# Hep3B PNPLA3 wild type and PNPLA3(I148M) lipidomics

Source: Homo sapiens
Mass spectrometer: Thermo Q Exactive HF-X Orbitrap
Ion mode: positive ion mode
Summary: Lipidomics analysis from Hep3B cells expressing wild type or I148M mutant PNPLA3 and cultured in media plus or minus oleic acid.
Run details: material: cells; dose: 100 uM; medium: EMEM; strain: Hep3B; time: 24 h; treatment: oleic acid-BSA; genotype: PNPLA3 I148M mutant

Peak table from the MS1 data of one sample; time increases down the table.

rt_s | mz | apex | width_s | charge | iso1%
1159 | 639.5819 | 8.0e5 | 45 | - | -
1159 | 504.0406 | 7.9e5 | 46 | - | -
1160 | 900.7649 | 3.5e6 | 12 | 1 | 64
1160 | 866.7793 | 2.4e6 | 7 | 1 | 54
1160 | 944.8228 | 1.7e6 | 6 | - | -
1160 | 892.6884 | 1.4e6 | 6 | - | -
1160 | 913.7258 | 1.3e6 | 7 | - | -
1160 | 204.0977 | 7.3e5 | 43 | - | -
1160 | 743.6780 | 6.6e5 | 14 | - | -
1161 | 1497.0515 | 3.7e6 | 20 | 1 | 83
1161 | 937.7806 | 3.6e6 | 10 | - | -
1161 | 811.6773 | 2.4e6 | 14 | - | -
1161 | 865.6662 | 2.4e6 | 8 | - | -
1161 | 545.4561 | 2.0e6 | 7 | - | -
1161 | 599.5030 | 1.8e6 | 11 | - | -
1161 | 595.4713 | 1.4e6 | 4 | - | -
1161 | 785.6626 | 1.4e6 | 7 | - | -
1161 | 1000.9009 | 1.0e6 | 49 | - | -
1161 | 720.6507 | 7.5e5 | 10 | - | -
1161 | 408.3684 | 7.2e5 | 19 | - | -
1162 | 950.7812 | 6.1e6 | 8 | 1 | 57
1162 | 915.6843 | 5.9e6 | 8 | 1 | 59
1162 | 1459.0361 | 3.1e6 | 11 | 1 | 102
1162 | 550.4910 | 2.5e6 | 8 | - | -
1162 | 895.6545 | 1.5e6 | 6 | - | -
1162 | 546.4606 | 1.2e6 | 5 | - | -
1162 | 1672.4472 | 1.0e6 | 5 | - | -
1162 | 223.6901 | 8.9e5 | 7 | - | -
1163 | 1747.4735 | 3.7e6 | 5 | 1 | 104
1163 | 1721.4604 | 2.8e6 | 6 | 1 | 126
1163 | 889.6670 | 2.2e6 | 5 | 1 | 49
1163 | 1684.4450 | 2.1e6 | 5 | - | -
1163 | 886.9825 | 1.6e6 | 6 | - | -
1163 | 878.7298 | 1.5e6 | 6 | - | -
1163 | 1695.4434 | 1.4e6 | 5 | 1 | 106
1163 | 302.7897 | 1.0e6 | 4 | - | -
1163 | 223.6846 | 9.9e5 | 7 | - | -
1163 | 468.3894 | 9.1e5 | 33 | - | -
1163 | 1752.4326 | 9.1e5 | 9 | - | -
1163 | 1726.4146 | 8.3e5 | 4 | 1 | 141
1163 | 827.7099 | 7.5e5 | 17 | - | -
1163 | 754.6923 | 5.7e6 | 6 | 1 | 59
1163 | 873.6938 | 4.4e6 | 5 | 1 | 49
1163 | 699.6031 | 3.1e6 | 141 | - | -
1163 | 912.7674 | 2.2e6 | 4 | - | -
1163 | 938.7845 | 2.2e6 | 7 | 1 | 54
1163 | 523.4720 | 2.1e6 | 9 | 1 | 42
1163 | 1771.4759 | 2.0e6 | 6 | 1 | 165
1163 | 623.5023 | 1.5e6 | 8 | 1 | 45
1163 | 902.6283 | 1.5e6 | 7 | 1 | 63
1163 | 778.7645 | 1.3e6 | 4 | - | -
1163 | 1779.4472 | 1.1e6 | 7 | - | -
1163 | 916.7948 | 9.9e5 | 12 | - | -
1163 | 887.9743 | 9.6e5 | 5 | - | -
1163 | 290.2686 | 8.4e5 | 45 | - | -
1163 | 637.6239 | 7.5e5 | 25 | - | -
1164 | 1823.5081 | 7.5e6 | 5 | 1 | 137
1164 | 1798.4951 | 6.7e6 | 6 | 1 | 63
1164 | 962.8154 | 4.6e6 | 6 | 1 | 59
1164 | 912.6606 | 3.8e6 | 5 | - | -
1164 | 1797.4903 | 3.8e6 | 6 | - | -
1164 | 928.9881 | 3.7e6 | 5 | - | -
1164 | 921.6648 | 3.6e6 | 5 | - | -
1164 | 621.4874 | 3.5e6 | 5 | 1 | 46
1164 | 649.5190 | 3.4e6 | 6 | 1 | 47
1164 | 921.6864 | 2.4e6 | 4 | - | -
1164 | 1829.4625 | 2.4e6 | 5 | - | -
1164 | 913.6504 | 2.4e6 | 5 | - | -
1164 | 930.0052 | 2.3e6 | 5 | - | -
1164 | 904.7464 | 1.9e6 | 6 | - | -
1164 | 230.1881 | 1.5e6 | 7 | - | -
1164 | 1803.4511 | 1.4e6 | 6 | 1 | 76
1164 | 921.9111 | 1.4e6 | 4 | - | -
1164 | 230.1949 | 1.4e6 | 7 | - | -
1164 | 1709.4558 | 1.3e6 | 7 | 1 | 98
1164 | 985.8023 | 1.2e6 | 19 | - | -
1164 | 230.4454 | 9.9e5 | 5 | - | -
1164 | 230.4392 | 8.8e5 | 7 | - | -
1165 | 961.7960 | 2.7e6 | 6 | - | -
1165 | 384.3257 | 1.3e6 | 21 | - | -
1165 | 535.4716 | 1.1e6 | 11 | - | -
1165 | 562.4902 | 1.1e6 | 9 | - | -
1165 | 302.7930 | 1.0e6 | 9 | - | -
1165 | 688.5207 | 7.9e5 | 12 | - | -
1166 | 561.4874 | 1.7e6 | 11 | - | -
1166 | 546.2851 | 8.6e5 | 32 | - | -
1166 | 679.6349 | 7.6e5 | 30 | - | -
1167 | 1022.8163 | 6.7e6 | 5 | 1 | 91
1167 | 796.7384 | 6.2e6 | 5 | 1 | 44
1167 | 958.7849 | 2.2e6 | 10 | - | -
1167 | 823.7546 | 1.6e6 | 5 | - | -
1167 | 992.8268 | 1.3e6 | 5 | 1 | 85
1167 | 1849.5243 | 1.3e6 | 5 | 1 | 141
1167 | 964.7978 | 9.6e5 | 5 | - | -
1167 | 932.7703 | 9.3e5 | 5 | - | -
1167 | 707.6048 | 8.7e5 | 8 | - | -
1167 | 217.1045 | 6.3e5 | 16 | - | -
1167 | 391.2840 | 6.3e5 | 6 | - | -
1168 | 967.7140 | 4.7e6 | 6 | 1 | 61
1168 | 1002.8099 | 3.2e6 | 6 | 1 | 63
1168 | 812.6821 | 1.4e6 | 7 | - | -
1168 | 1485.0520 | 1.0e6 | 6 | - | -
1168 | 1548.3901 | 9.9e5 | 5 | - | -
1168 | 234.0970 | 7.4e5 | 9 | - | -
1168 | 218.2114 | 7.1e5 | 7 | - | -
1168 | 1003.7662 | 7.1e5 | 6 | - | -
1168 | 1444.0093 | 6.2e5 | 5 | - | -
1169 | 1565.4127 | 2.9e6 | 5 | 1 | 84
1169 | 888.7644 | 2.8e6 | 7 | 1 | 63
1169 | 369.3513 | 2.3e6 | 9 | 1 | 27
1169 | 970.8401 | 2.0e6 | 15 | - | -
1169 | 969.8364 | 2.0e6 | 21 | - | -
1169 | 516.5137 | 1.7e6 | 5 | - | -
1169 | 1395.0070 | 1.5e6 | 11 | 1 | 84
1169 | 887.7082 | 1.3e6 | 6 | - | -
1169 | 913.7253 | 1.1e6 | 6 | 1 | 56
1169 | 948.8512 | 1.1e6 | 7 | - | -
1169 | 989.8348 | 9.1e5 | 4 | - | -
1169 | 931.9151 | 9.0e5 | 5 | - | -
1169 | 853.6671 | 6.9e5 | 5 | - | -
1170 | 837.6927 | 2.9e6 | 8 | 1 | 63
1170 | 863.7098 | 1.6e6 | 7 | 1 | 62
1170 | 862.7485 | 1.3e6 | 16 | - | -
1170 | 747.6634 | 9.4e5 | 9 | - | -
1170 | 563.5036 | 8.9e5 | 5 | - | -
1171 | 970.7857 | 7.3e6 | 5 | 1 | 81
1171 | 977.7551 | 2.4e6 | 6 | 1 | 95
1171 | 968.9161 | 2.2e6 | 4 | 1 | 95
1171 | 951.8834 | 1.6e6 | 6 | 1 | 63
1171 | 1028.8272 | 1.3e6 | 5 | 1 | 78
1171 | 419.3153 | 1.3e6 | 141 | - | -
1171 | 993.7293 | 1.2e6 | 8 | - | -
1171 | 996.8554 | 9.0e5 | 7 | - | -
1171 | 452.3939 | 7.9e5 | 35 | - | -
1171 | 864.7602 | 7.7e5 | 4 | - | -
1172 | 383.3304 | 2.0e6 | 5 | - | -
1172 | 1403.9962 | 1.4e6 | 6 | - | -
1172 | 1010.8183 | 1.1e6 | 6 | - | -
1172 | 512.3004 | 8.4e5 | 11 | - | -
1172 | 946.8370 | 2.2e6 | 13 | - | -
1172 | 984.8022 | 1.7e6 | 8 | - | -
1172 | 1451.9915 | 1.5e6 | 9 | 1 | 103
1172 | 1267.1546 | 1.0e6 | 5 | - | -
1172 | 540.4467 | 1.0e6 | 14 | - | -
1173 | 891.6838 | 7.1e6 | 6 | 1 | 63
1173 | 683.6082 | 5.2e6 | 123 | - | -
1173 | 1430.0107 | 3.5e6 | 10 | 1 | 104
1173 | 912.8012 | 2.9e6 | 6 | 1 | 65
1173 | 863.2926 | 2.2e6 | 4 | - | -
1173 | 408.3684 | 7.0e5 | 8 | - | -
1174 | 926.7809 | 7.4e6 | 6 | 1 | 63
1174 | 1723.4746 | 5.5e6 | 5 | 1 | 128
1174 | 665.5981 | 4.4e6 | 131 | - | -
1174 | 571.4726 | 3.8e6 | 5 | 1 | 48
1174 | 625.5189 | 2.8e6 | 8 | 1 | 62
1174 | 878.3098 | 2.2e6 | 4 | - | -
1174 | 889.9629 | 1.7e6 | 4 | - | -
1174 | 864.2820 | 1.7e6 | 4 | - | -
1174 | 1754.4492 | 1.6e6 | 4 | 1 | 159
1174 | 879.3285 | 1.6e6 | 4 | - | -
1174 | 1404.9999 | 1.6e6 | 7 | - | -
1174 | 686.6579 | 9.2e5 | 9 | - | -
1174 | 1478.0024 | 8.9e5 | 6 | - | -
1174 | 713.6562 | 8.2e5 | 13 | - | -
1175 | 952.7956 | 8.0e6 | 6 | 1 | 63
1175 | 1775.5075 | 7.2e6 | 5 | 1 | 99
1175 | 917.6983 | 6.5e6 | 7 | 1 | 60
1175 | 1749.4920 | 6.5e6 | 5 | 1 | 134
1175 | 597.4876 | 3.8e6 | 5 | 1 | 43
1175 | 879.7436 | 3.4e6 | 6 | 1 | 51
1175 | 904.6680 | 2.9e6 | 5 | - | -
1175 | 888.9757 | 2.9e6 | 4 | - | -
1175 | 938.8162 | 2.8e6 | 5 | 1 | 81
1175 | 1697.4603 | 2.6e6 | 5 | 1 | 86
1175 | 905.6863 | 1.9e6 | 4 | - | -
1175 | 1730.4401 | 1.5e6 | 8 | - | -
1175 | 584.4728 | 1.4e6 | 45 | - | -
1175 | 854.7311 | 1.4e6 | 7 | - | -
1175 | 224.1942 | 1.3e6 | 5 | - | -
1175 | 338.3414 | 1.2e6 | 20 | - | -
1175 | 217.6902 | 1.1e6 | 5 | - | -
1175 | 894.8037 | 9.6e5 | 6 | - | -
1176 | 927.7401 | 7.2e6 | 6 | - | -
1176 | 1801.5210 | 3.2e6 | 5 | 1 | 159
1176 | 1456.0233 | 2.8e6 | 8 | 1 | 92
1176 | 1827.5338 | 1.7e6 | 6 | 1 | 148
1176 | 224.1880 | 1.3e6 | 5 | - | -
1176 | 929.7475 | 1.3e6 | 8 | - | -
1176 | 217.6845 | 9.4e5 | 5 | - | -
1177 | 943.7152 | 2.9e6 | 5 | 1 | 62
1178 | 1699.4743 | 8.2e6 | 6 | 1 | 119
1178 | 1673.4603 | 6.6e6 | 5 | 1 | 120
1178 | 1647.4424 | 2.8e6 | 4 | 1 | 85
1178 | 702.6507 | 2.5e6 | 108 | - | -
1178 | 651.5348 | 1.6e6 | 8 | - | -
1180 | 841.6673 | 4.4e6 | 8 | 1 | 69
1180 | 851.7530 | 2.9e6 | 5 | - | -
1180 | 863.7883 | 1.7e6 | 6 | - | -
1180 | 836.7691 | 1.5e6 | 5 | - | -
1180 | 1602.3791 | 5.0e6 | 5 | 1 | 80
